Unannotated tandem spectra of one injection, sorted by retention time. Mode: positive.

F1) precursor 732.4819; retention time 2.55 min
732.4805/1.00 673.4406/0.03 673.4131/0.14 673.3980/0.02 672.4285/0.03 672.3865/0.05 660.2842/0.04 659.2984/0.04 637.3148/0.04 613.3569/0.02 613.3272/0.01 549.4144/0.12 538.3837/0.10 489.3546/0.12 448.9846/0.03 184.0724/0.09 146.9810/0.01 96.0455/0.01

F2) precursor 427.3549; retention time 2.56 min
427.3508/1.00 345.2715/0.03 321.2254/0.11 307.2309/0.05 301.2300/0.11 232.9823/0.09 205.1297/0.07 205.1175/0.07 177.0975/0.10 165.1031/0.06 165.0894/0.39 164.0914/0.02

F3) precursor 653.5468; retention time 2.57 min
653.5421/0.57 638.3044/0.03 637.3042/1.00 581.2426/0.43 525.1916/0.07 459.3398/0.05 184.0775/0.08 59.0788/0.02 59.0644/0.10

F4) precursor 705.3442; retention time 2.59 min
705.3454/1.00 645.3213/0.05 644.3120/0.04 637.3105/0.02 525.1874/0.01 511.3022/0.01 184.0750/0.02 69.0475/0.21

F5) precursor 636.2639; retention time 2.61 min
621.2777/0.25 618.0058/0.76 581.2509/1.00 581.2315/0.33 565.2010/0.08 441.9816/0.82 393.0814/0.20

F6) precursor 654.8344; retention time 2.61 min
638.3093/0.32 637.3062/1.00 582.2477/0.11 581.2435/0.46 526.1866/0.02 525.1815/0.13 469.1182/0.03 393.0868/0.04 337.0244/0.04

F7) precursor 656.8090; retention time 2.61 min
656.8081/0.16 654.3295/0.14 648.2903/0.01 639.3114/1.00 638.5898/0.01 638.3354/0.02 638.3080/0.03 637.3026/0.94 635.2988/0.02 583.2477/0.25 582.2463/0.11 581.2432/0.39 527.1900/0.08 526.1890/0.03 525.1790/0.11 470.1171/0.03 469.1224/0.03 395.1008/0.02 394.0962/0.01 393.0833/0.04 337.0254/0.04 239.0474/0.02

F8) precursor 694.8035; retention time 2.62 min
694.8056/0.17 686.2916/0.17 656.2667/0.08 637.3101/0.40 634.4386/0.02 581.2701/0.01 581.2421/0.19 579.5364/1.00 525.1829/0.03 487.1038/0.03 407.2604/0.03 184.0723/0.02 184.0659/0.01

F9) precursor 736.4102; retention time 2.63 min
736.4120/1.00 734.0934/0.02 714.2760/0.02 706.2521/0.02 637.2878/0.01 581.2472/0.01 184.0745/0.01 100.1126/0.10

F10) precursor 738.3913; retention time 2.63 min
738.3912/1.00 659.2829/0.02 637.3031/0.47 581.2820/0.01 581.2427/0.27 525.2122/0.03 525.1796/0.03 393.0821/0.04 337.0345/0.01 102.1302/0.04 102.0917/0.10 101.1130/0.01 100.1130/0.02

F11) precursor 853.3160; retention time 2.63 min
853.3185/1.00 850.6000/0.01 659.2877/0.59 657.2156/0.01 217.0177/0.34

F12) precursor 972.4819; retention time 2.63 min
972.4830/0.23 654.3323/0.28 637.3072/1.00 581.2444/0.15 525.1785/0.02

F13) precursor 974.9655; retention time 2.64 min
974.9564/0.69 966.4343/0.02 659.2870/0.68 656.8123/0.01 656.3491/0.03 655.3380/0.02 654.3332/0.13 640.3190/0.02 639.3085/0.03 638.3121/0.04 637.3025/1.00 583.2596/0.01 581.2440/0.16 525.1741/0.02

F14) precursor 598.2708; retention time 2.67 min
598.2775/0.14 581.2621/0.45 581.2392/0.97 557.3612/0.19 525.1832/1.00 478.1898/0.09 469.1212/0.04 403.2087/0.06 393.0942/0.04 320.2303/0.07

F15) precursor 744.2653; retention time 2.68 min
744.2670/1.00 700.2916/0.13 684.2064/0.01 662.3229/0.03 659.2873/0.68 472.9542/0.02 355.0660/0.02 341.0229/0.02 195.0362/0.02 184.0932/0.04 108.0858/0.01

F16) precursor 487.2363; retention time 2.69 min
487.2380/0.38 445.0229/0.12 431.1801/0.27 427.0084/1.00 342.9178/0.04 324.9083/0.39 279.1270/0.16 271.2050/0.10 232.9828/0.49 223.0510/0.04 217.0182/0.18 215.1372/0.06 195.0326/0.03 148.8874/0.07 146.8748/0.20

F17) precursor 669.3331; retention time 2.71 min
669.3318/1.00 651.4153/0.01 651.3560/0.01 638.3013/0.01 637.4802/0.01 613.2714/0.23 581.2582/0.02 569.2764/0.01 557.2026/0.06 530.2429/0.01 525.1796/0.01 475.3836/0.01 475.3621/0.01 442.0115/0.01 369.1835/0.10 313.1236/0.01 313.1108/0.02 227.0495/0.01 184.0872/0.01 181.0248/0.01 83.0518/0.01

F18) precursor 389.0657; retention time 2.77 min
389.0659/0.05 371.0545/0.16 329.0076/0.01 195.0362/1.00 152.9889/0.02 134.9791/0.05 116.9687/0.34

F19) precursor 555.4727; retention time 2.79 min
555.4653/1.00 519.4210/0.04 59.0844/0.01 59.0778/0.08 59.0636/0.58

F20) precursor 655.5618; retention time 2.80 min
655.5573/1.00 638.3500/0.04 638.3102/0.36 582.2437/0.22 581.2774/0.02 526.1715/0.03 461.3600/0.01 59.0666/0.14

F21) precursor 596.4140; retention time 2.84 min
596.4145/1.00 594.5261/0.03 579.5054/0.05 579.4344/0.03 578.5349/0.03 578.4877/0.25 561.4879/0.20 560.4663/0.18 543.4841/0.03 543.3682/0.08 542.4717/0.03 536.4270/0.03 525.4627/0.03 403.3566/0.75 402.2141/0.05 402.1944/0.24 401.1982/0.04 319.1901/0.03 279.2246/0.04 194.0694/0.04 161.0627/0.04 137.0597/0.21

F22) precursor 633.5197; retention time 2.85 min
633.5195/1.00 631.4125/0.03 615.4803/0.02 615.4423/0.05 615.4279/0.02 573.3858/0.01 573.3173/0.03 550.2713/0.02 433.1610/0.02 427.1497/0.01 355.2286/0.01 355.2097/0.06 353.2021/0.18 241.0784/0.02 205.0983/0.01 195.0406/0.03 59.0633/0.19

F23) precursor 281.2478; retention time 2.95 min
281.2454/1.00 245.2309/0.08 239.1502/0.15 221.2169/0.07 197.0931/0.14 161.1358/0.03 153.1273/0.12 151.1551/0.09 151.1057/0.06 127.0881/0.25 123.1130/0.09 121.1046/0.05 109.1007/0.03 95.0875/0.10 69.0726/0.08

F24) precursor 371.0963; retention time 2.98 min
355.0697/0.11 353.0439/0.10 329.0070/0.26 311.0161/0.03 310.9919/0.10 295.0165/0.01 294.9971/0.01 293.0104/0.04 268.9513/0.10 267.0016/0.04 252.9563/0.04 237.0827/0.02 195.0370/1.00 184.8536/0.05 161.0371/0.01 159.0155/0.03 134.9794/0.11 118.9868/0.02 116.9686/0.50 114.9508/0.02 110.9398/0.02 88.9399/0.03

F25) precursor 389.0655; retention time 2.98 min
389.0646/0.05 371.0557/0.18 329.0084/0.02 195.0361/1.00 152.9898/0.03 134.9788/0.05 116.9683/0.35

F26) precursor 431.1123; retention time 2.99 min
431.1103/0.12 237.1097/0.02 237.0820/1.00 195.0360/0.54 152.9871/0.02 134.9754/0.04 116.9847/0.03 116.9686/0.16

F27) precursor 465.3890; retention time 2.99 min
465.3874/1.00 447.3745/0.21 195.0404/0.22 116.9692/0.04

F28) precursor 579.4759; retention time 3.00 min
561.4886/1.00 561.4626/0.14 543.4875/0.21 519.3701/0.21 419.3779/0.12 419.3562/0.06 405.3793/0.12 391.3895/0.24 321.2946/0.05 185.1249/0.08 59.0646/0.33

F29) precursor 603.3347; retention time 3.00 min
603.3318/1.00 601.4374/0.09 545.2697/0.18 435.1599/0.32 195.0348/0.05 59.0761/0.04 59.0625/0.10

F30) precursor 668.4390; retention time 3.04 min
668.4348/1.00 59.0619/0.08

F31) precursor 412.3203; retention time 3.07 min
392.9801/0.11 292.0293/0.15 275.2683/0.24 275.2573/1.00 218.0237/0.86 217.0299/0.13 217.0141/0.47 151.0305/0.09 149.0241/0.02 107.0746/0.15

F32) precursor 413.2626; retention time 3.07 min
413.2603/0.77 353.0771/0.22 353.0572/0.04 301.1414/0.16 293.0061/1.00 251.0117/0.11 232.9875/0.28 219.0265/0.10 148.8932/0.14 146.8739/0.05

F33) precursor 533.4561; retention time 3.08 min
533.4606/1.00 515.4441/0.18 419.3861/0.03 279.2350/0.12 195.0343/0.03

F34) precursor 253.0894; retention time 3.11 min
253.0894/0.08 195.0360/1.00 152.9881/0.02 134.9786/0.07 116.9683/0.78 114.9536/0.03 88.9385/0.02 59.0638/0.39

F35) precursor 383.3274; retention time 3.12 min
383.3280/0.53 342.2438/0.04 341.2418/0.04 324.2258/0.05 323.2273/1.00 309.2112/0.09

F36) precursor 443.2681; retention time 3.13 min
443.2661/0.91 383.2884/0.04 383.2523/0.19 327.2230/0.11 323.2255/0.24 309.2101/1.00 249.0762/0.02 112.9975/0.03 56.9699/0.01

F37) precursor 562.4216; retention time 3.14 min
562.4205/0.49 521.2503/0.05 502.3005/0.02 502.2722/0.07 368.2793/0.10 367.2935/0.04 218.0207/0.24 217.0441/0.02 217.0185/1.00 184.0702/0.02 104.1044/0.03

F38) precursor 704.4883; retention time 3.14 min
704.4804/1.00 686.4503/0.11 184.0735/0.15

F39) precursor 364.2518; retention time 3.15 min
364.2503/0.04 347.3064/0.13 346.2983/0.02 341.2352/0.08 329.2961/0.30 327.2854/0.02 323.2250/1.00 322.2259/0.05 255.2638/0.09 253.2563/0.04 197.0812/0.02 109.1044/0.02 95.0887/0.02 57.0749/0.02

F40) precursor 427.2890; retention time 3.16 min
427.2895/1.00 409.2811/0.02 386.2507/0.02 371.1942/0.05 326.2761/0.03 324.9016/0.07 323.2155/0.03 308.2552/0.07 307.2532/0.23 293.2274/0.13 232.9905/0.30 217.0315/0.03 217.0185/0.12 175.0439/0.35 157.0358/0.05 146.8739/0.05 115.0233/0.04 82.9456/0.05

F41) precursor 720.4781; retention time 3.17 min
720.4763/1.00 660.3214/0.03 600.2565/0.01 323.2332/0.02 309.2119/0.02 184.0714/0.19

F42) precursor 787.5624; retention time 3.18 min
787.5630/0.98 727.5412/0.41 727.3719/0.01 653.5027/0.13 635.4965/0.09 579.4634/0.01 475.2912/0.01 443.2679/1.00 443.0468/0.01 401.2588/0.06 383.2464/0.09 327.2211/0.03 309.2109/0.23

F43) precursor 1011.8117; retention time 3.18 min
1011.8144/1.00 727.5399/0.13 667.5189/0.97 653.5054/0.03 635.4937/0.03 401.2581/0.02 383.2481/0.02 309.2091/0.05

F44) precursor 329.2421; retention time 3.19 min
329.2409/1.00 293.0026/0.09 232.9852/0.15 116.9624/0.04

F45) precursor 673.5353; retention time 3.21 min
673.5380/0.56 613.5010/1.00 613.4106/0.34 329.2398/0.32

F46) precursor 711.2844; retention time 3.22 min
711.2869/0.93 445.0225/0.12 427.0135/1.00 425.6903/0.02 366.9626/0.02 324.9081/0.10 232.9830/0.03 148.8863/0.01 146.8730/0.04

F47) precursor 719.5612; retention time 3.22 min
719.5609/1.00 659.3577/0.13 659.2527/0.07 615.2672/0.13 615.2392/0.06 525.3907/0.20 434.0269/0.08 427.0115/0.16 195.0322/0.03 184.0724/0.15

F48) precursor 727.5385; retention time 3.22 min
727.5396/0.06 668.3940/0.03 667.5166/1.00 607.4883/0.07 443.2645/0.14 442.9910/0.03 441.9897/0.04 324.9041/0.01 323.2211/0.05 309.2378/0.02 309.2070/0.13

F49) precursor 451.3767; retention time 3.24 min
451.3740/1.00 433.3666/0.11 415.3613/0.05 391.2544/0.05 350.2961/0.03 323.2485/0.02 323.2282/0.02 257.0456/0.02 195.0337/0.04 151.0795/0.01 59.0632/0.08

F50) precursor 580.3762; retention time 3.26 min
562.4896/0.04 539.2393/0.08 407.2306/0.07 386.2274/0.11 219.2042/0.04 219.1719/0.25 195.0361/1.00 184.0735/0.08 116.9662/0.04

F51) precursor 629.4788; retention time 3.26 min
629.4781/1.00 612.4123/0.05 611.3881/0.04 611.3062/0.11 597.4523/0.06 569.4025/0.13 569.1854/0.01 509.2615/0.01 465.2776/0.01 435.4065/0.01 435.2945/0.04 356.0640/0.04 217.0199/0.03 195.0332/0.05

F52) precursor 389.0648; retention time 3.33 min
389.0650/0.06 371.0548/0.17 329.0084/0.01 195.0359/1.00 152.9890/0.02 134.9793/0.05 116.9682/0.33

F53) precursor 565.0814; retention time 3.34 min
565.0825/0.08 371.0549/1.00 353.0450/0.04 329.0078/0.15 310.9975/0.05 295.0038/0.01 268.9475/0.03 252.9564/0.01 195.0354/0.27 159.0151/0.01 116.9688/0.03

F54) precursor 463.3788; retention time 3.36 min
445.3720/1.00 427.3549/0.03 417.3867/0.30 403.3625/0.31 399.3597/0.05 389.2990/0.24 385.3513/0.13 368.3309/0.06 223.0659/0.07 195.0357/0.07 177.0896/0.34 151.0735/0.06 137.0635/0.02 125.0599/0.02

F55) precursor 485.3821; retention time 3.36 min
485.3779/1.00 468.3398/0.18 268.3251/0.05

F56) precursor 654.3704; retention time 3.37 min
654.3670/0.15 637.3409/1.00 581.2797/0.10 525.2139/0.03 353.1887/0.06 297.1244/0.01 165.0304/0.01

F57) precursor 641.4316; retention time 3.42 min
641.4255/0.35 371.0595/0.09 361.2306/0.05 253.0905/0.08 219.1736/1.00 195.0358/0.03 116.9724/0.05 59.0622/0.06

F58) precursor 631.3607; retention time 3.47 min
631.3672/1.00 571.1572/0.05 569.1902/0.09 473.3295/0.02 437.1137/0.10 357.0699/0.04 219.1964/0.04 219.1757/0.62 195.0585/0.03 195.0487/0.01 195.0349/0.10 134.9758/0.01

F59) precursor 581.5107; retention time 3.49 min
581.5080/0.63 566.4144/0.04 563.5276/0.04 563.4931/0.18 548.3894/0.17 546.4916/0.09 545.5034/1.00 527.4816/0.26 521.2871/0.13 285.2672/0.09 195.0347/0.16 191.1760/0.03 159.0794/0.07 116.9700/0.06 59.0649/0.33

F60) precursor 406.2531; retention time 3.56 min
406.2520/1.00 365.3242/0.03 346.0148/0.03 212.1387/0.13 196.0396/0.02 195.0373/0.16 116.9694/0.04

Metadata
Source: Homo sapiens
Sample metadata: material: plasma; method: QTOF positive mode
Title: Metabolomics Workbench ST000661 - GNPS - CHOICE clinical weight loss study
